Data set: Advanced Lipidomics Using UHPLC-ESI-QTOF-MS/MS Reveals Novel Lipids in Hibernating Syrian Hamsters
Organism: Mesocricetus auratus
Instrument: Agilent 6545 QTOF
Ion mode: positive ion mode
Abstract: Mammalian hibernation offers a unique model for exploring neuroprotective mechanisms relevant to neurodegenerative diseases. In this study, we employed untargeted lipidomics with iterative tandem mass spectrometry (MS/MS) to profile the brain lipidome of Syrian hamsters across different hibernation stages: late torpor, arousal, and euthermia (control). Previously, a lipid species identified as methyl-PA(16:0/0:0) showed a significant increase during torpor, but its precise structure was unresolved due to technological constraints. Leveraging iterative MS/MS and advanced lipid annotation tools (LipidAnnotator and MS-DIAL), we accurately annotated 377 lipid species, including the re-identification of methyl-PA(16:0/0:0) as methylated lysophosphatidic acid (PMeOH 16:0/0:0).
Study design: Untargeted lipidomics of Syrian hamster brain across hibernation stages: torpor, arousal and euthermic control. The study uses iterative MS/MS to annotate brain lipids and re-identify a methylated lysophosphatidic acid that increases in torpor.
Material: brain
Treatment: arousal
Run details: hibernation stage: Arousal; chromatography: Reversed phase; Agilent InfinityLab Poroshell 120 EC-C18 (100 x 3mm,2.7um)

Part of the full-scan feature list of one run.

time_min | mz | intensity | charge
14.19 | 906.889 | 9.5e2 | -
14.19 | 950.911 | 8.6e2 | 1
14.19 | 157.975 | 8.2e2 | -
14.19 | 430.292 | 6.4e2 | -
14.19 | 225.135 | 6.2e2 | -
14.21 | 906.858 | 1.3e3 | 1
14.21 | 415.274 | 7.9e2 | -
14.21 | 217.104 | 6.2e2 | -
14.21 | 944.908 | 5.6e2 | -
14.22 | 182.165 | 1.5e3 | -
14.22 | 784.980 | 9.9e2 | -
14.22 | 981.846 | 7.5e2 | -
14.22 | 613.476 | 7.4e2 | -
14.22 | 705.014 | 6.3e2 | -
14.22 | 358.367 | 6.2e2 | -
14.24 | 309.228 | 8.5e2 | -
14.24 | 716.551 | 7.1e2 | -
14.24 | 477.031 | 6.4e2 | -
14.24 | 339.037 | 5.7e2 | -
14.26 | 162.113 | 6.5e2 | -
14.26 | 142.159 | 5.5e2 | -
14.26 | 361.366 | 5.4e2 | -
14.26 | 120.984 | 5.4e2 | -
14.27 | 836.769 | 2.4e3 | -
14.27 | 822.837 | 1.2e3 | 1
14.27 | 107.967 | 1.1e3 | -
14.27 | 991.899 | 6.1e2 | 1
14.27 | 165.138 | 5.5e2 | -
14.29 | 815.709 | 2.9e3 | 1
14.29 | 751.729 | 1.2e3 | 1
14.29 | 857.698 | 1.0e3 | 1
14.29 | 867.741 | 7.1e2 | 1
14.29 | 300.289 | 6.3e2 | -
14.29 | 982.849 | 6.0e2 | -
14.29 | 883.720 | 5.8e2 | -
14.29 | 922.864 | 5.2e2 | -
14.31 | 831.683 | 2.9e3 | 1
14.31 | 841.725 | 1.3e3 | 1
14.31 | 177.014 | 6.4e2 | -
14.31 | 379.280 | 6.3e2 | -
14.31 | 321.227 | 5.6e2 | -
14.32 | 862.784 | 1.4e3 | -
14.32 | 409.003 | 6.2e2 | -
14.32 | 116.107 | 5.9e2 | -
14.32 | 168.148 | 5.6e2 | -
14.32 | 439.148 | 5.6e2 | -
14.34 | 903.814 | 3.9e3 | 1
14.34 | 795.754 | 2.4e3 | 1
14.34 | 227.001 | 1.1e3 | -
14.34 | 930.832 | 1.0e3 | -
14.34 | 158.154 | 9.6e2 | -
14.34 | 817.715 | 7.5e2 | -
14.34 | 955.839 | 6.2e2 | -
14.34 | 936.864 | 5.4e2 | -
14.36 | 995.860 | 2.8e3 | 1
14.36 | 754.728 | 7.1e2 | -
14.36 | 521.336 | 6.0e2 | -
14.36 | 702.973 | 5.2e2 | -
14.37 | 711.546 | 1.1e3 | 1
14.37 | 954.832 | 6.0e2 | -
14.37 | 369.350 | 5.8e2 | -
14.39 | 929.827 | 1.1e3 | -
14.39 | 882.567 | 7.1e2 | -
14.39 | 224.213 | 5.4e2 | -
14.41 | 498.401 | 6.4e2 | -
14.41 | 469.317 | 6.1e2 | -
14.41 | 258.279 | 5.8e2 | -
14.41 | 227.216 | 5.7e2 | -
14.41 | 383.028 | 5.4e2 | -
14.42 | 920.909 | 1.0e3 | 1
14.42 | 371.228 | 7.3e2 | -
14.42 | 256.300 | 5.5e2 | -
14.42 | 776.571 | 5.2e2 | -
14.44 | 300.202 | 2.1e3 | -
14.44 | 964.935 | 7.6e2 | 1
14.44 | 525.014 | 5.6e2 | -
14.46 | 136.112 | 5.6e2 | -
14.47 | 562.992 | 1.8e3 | -
14.47 | 466.369 | 5.7e2 | -
14.49 | 765.744 | 8.0e2 | -
14.49 | 392.354 | 5.5e2 | -
14.51 | 133.086 | 8.8e2 | -
14.51 | 481.024 | 8.3e2 | -
14.51 | 697.652 | 5.2e2 | -
14.52 | 157.974 | 6.4e2 | -
14.52 | 440.358 | 6.1e2 | -
14.52 | 142.159 | 6.0e2 | -
14.52 | 181.170 | 5.8e2 | -
14.54 | 907.772 | 3.1e3 | 1
14.54 | 923.746 | 2.8e3 | 1
14.54 | 215.983 | 7.4e2 | -
14.54 | 297.986 | 6.9e2 | -
14.54 | 192.138 | 6.6e2 | -
14.54 | 506.959 | 6.3e2 | -
14.54 | 225.136 | 5.6e2 | -
14.54 | 990.955 | 5.3e2 | -
14.56 | 897.731 | 1.7e3 | 1
14.56 | 881.756 | 1.7e3 | 1
14.56 | 401.348 | 1.2e3 | -
14.56 | 800.974 | 6.8e2 | -
